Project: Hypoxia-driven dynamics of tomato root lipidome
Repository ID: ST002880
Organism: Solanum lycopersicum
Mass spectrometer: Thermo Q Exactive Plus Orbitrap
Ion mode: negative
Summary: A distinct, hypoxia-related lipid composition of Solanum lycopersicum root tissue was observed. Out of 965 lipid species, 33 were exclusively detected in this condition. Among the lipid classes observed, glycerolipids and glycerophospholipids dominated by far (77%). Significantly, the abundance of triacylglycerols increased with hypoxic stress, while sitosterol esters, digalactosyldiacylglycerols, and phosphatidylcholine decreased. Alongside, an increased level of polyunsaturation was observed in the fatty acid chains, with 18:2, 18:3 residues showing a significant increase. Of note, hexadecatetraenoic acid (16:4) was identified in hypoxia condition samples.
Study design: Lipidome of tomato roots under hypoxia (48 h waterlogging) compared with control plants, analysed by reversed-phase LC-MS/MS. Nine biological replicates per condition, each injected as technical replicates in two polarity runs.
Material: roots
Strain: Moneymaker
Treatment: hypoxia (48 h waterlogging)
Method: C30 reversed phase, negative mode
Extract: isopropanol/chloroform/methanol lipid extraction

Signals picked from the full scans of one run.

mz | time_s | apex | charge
113.9249 | 1420 | 2.5e5 | -
133.9224 | 1420 | 2.2e5 | 1
112.9805 | 1420 | 2.0e5 | -
131.9144 | 1420 | 1.1e5 | 1
159.9779 | 1420 | 2.2e5 | -
101.9323 | 1420 | 1.6e5 | 1
434.3723 | 1420 | 1.0e5 | -
118.9255 | 1420 | 9.7e4 | -
317.0059 | 1420 | 6.2e4 | -
248.9603 | 1421 | 2.6e5 | 1
271.0161 | 1421 | 1.9e5 | 1
138.0185 | 1421 | 1.5e5 | -
197.9625 | 1421 | 1.1e5 | -
294.9504 | 1421 | 9.4e4 | 1
613.5568 | 1421 | 5.8e4 | 1
112.9804 | 1423 | 1.5e5 | -
845.6515 | 1423 | 6.7e4 | -
897.6830 | 1423 | 5.7e4 | 1
113.0225 | 1424 | 1.8e5 | -
112.9810 | 1424 | 1.0e5 | -
738.6624 | 1425 | 1.0e5 | 1
112.9454 | 1429 | 7.8e4 | -
100.9322 | 1429 | 1.2e5 | -
112.9463 | 1430 | 6.8e4 | -
113.9875 | 1431 | 3.2e5 | -
112.9461 | 1433 | 1.0e5 | -
828.6492 | 1434 | 4.3e5 | 1
146.9223 | 1434 | 1.5e5 | -
112.9799 | 1438 | 2.1e5 | -
197.9625 | 1439 | 2.1e5 | -
942.7172 | 1439 | 1.2e5 | 1
112.9449 | 1440 | 1.9e5 | -
290.8657 | 1440 | 9.7e4 | -
287.8661 | 1441 | 6.4e4 | -
271.0161 | 1441 | 3.6e5 | -
222.8778 | 1441 | 3.2e5 | -
180.9723 | 1441 | 1.1e5 | -
342.8549 | 1441 | 6.8e4 | -
159.8929 | 1441 | 6.6e4 | -
299.9191 | 1441 | 6.4e4 | -
112.9462 | 1442 | 2.0e5 | -
216.8791 | 1442 | 1.9e5 | -
294.9503 | 1442 | 1.7e5 | -
228.9054 | 1442 | 1.7e5 | -
224.8799 | 1442 | 1.4e5 | -
280.8984 | 1442 | 1.3e5 | 1
162.8924 | 1442 | 1.2e5 | -
336.8557 | 1442 | 1.0e5 | 1
190.8876 | 1442 | 1.0e5 | -
288.8649 | 1442 | 7.9e4 | -
187.8880 | 1442 | 7.6e4 | -
257.9085 | 1442 | 7.4e4 | -
284.8671 | 1442 | 6.4e4 | -
214.9087 | 1442 | 6.2e4 | -
341.8574 | 1442 | 6.2e4 | -
113.0237 | 1443 | 1.8e5 | -
117.9177 | 1443 | 1.8e5 | -
158.9898 | 1443 | 1.1e5 | -
130.9277 | 1443 | 1.1e5 | -
112.9983 | 1443 | 5.4e4 | -
218.8774 | 1444 | 1.2e5 | -
210.9159 | 1444 | 1.2e5 | -
145.9301 | 1444 | 1.5e5 | -
136.8904 | 1444 | 1.1e5 | -
113.9249 | 1445 | 3.0e5 | -
258.9008 | 1445 | 3.0e5 | -
133.9223 | 1445 | 2.9e5 | -
112.9446 | 1445 | 1.7e5 | -
131.9144 | 1445 | 1.4e5 | -
221.8784 | 1445 | 1.3e5 | -
333.8560 | 1445 | 7.6e4 | -
334.8548 | 1445 | 7.2e4 | -
335.8561 | 1445 | 6.5e4 | -
101.9227 | 1445 | 5.5e4 | -
118.9228 | 1445 | 3.3e5 | -
227.9815 | 1445 | 8.6e4 | -
101.9323 | 1445 | 1.9e5 | -
189.9204 | 1446 | 3.2e5 | -
112.9802 | 1446 | 2.1e5 | -
160.8916 | 1446 | 7.1e4 | -
156.8938 | 1446 | 6.7e4 | -
319.8727 | 1446 | 6.6e4 | -
149.9358 | 1447 | 4.1e5 | -
134.8934 | 1447 | 3.6e5 | -
156.9800 | 1447 | 3.6e5 | 1
113.0228 | 1447 | 2.4e5 | -
219.8782 | 1447 | 2.2e5 | -
114.9327 | 1447 | 2.0e5 | -
213.9102 | 1447 | 2.0e5 | -
100.9245 | 1447 | 1.9e5 | -
103.0386 | 1447 | 1.4e5 | -
259.9006 | 1447 | 7.6e4 | -
118.9352 | 1447 | 7.4e4 | -
317.0058 | 1447 | 7.2e4 | -
100.9447 | 1447 | 6.3e4 | -
599.5410 | 1447 | 6.0e4 | 1
220.8770 | 1448 | 2.3e5 | -
138.0184 | 1448 | 1.5e5 | -
134.9206 | 1448 | 6.9e4 | -
188.8871 | 1448 | 6.8e4 | -
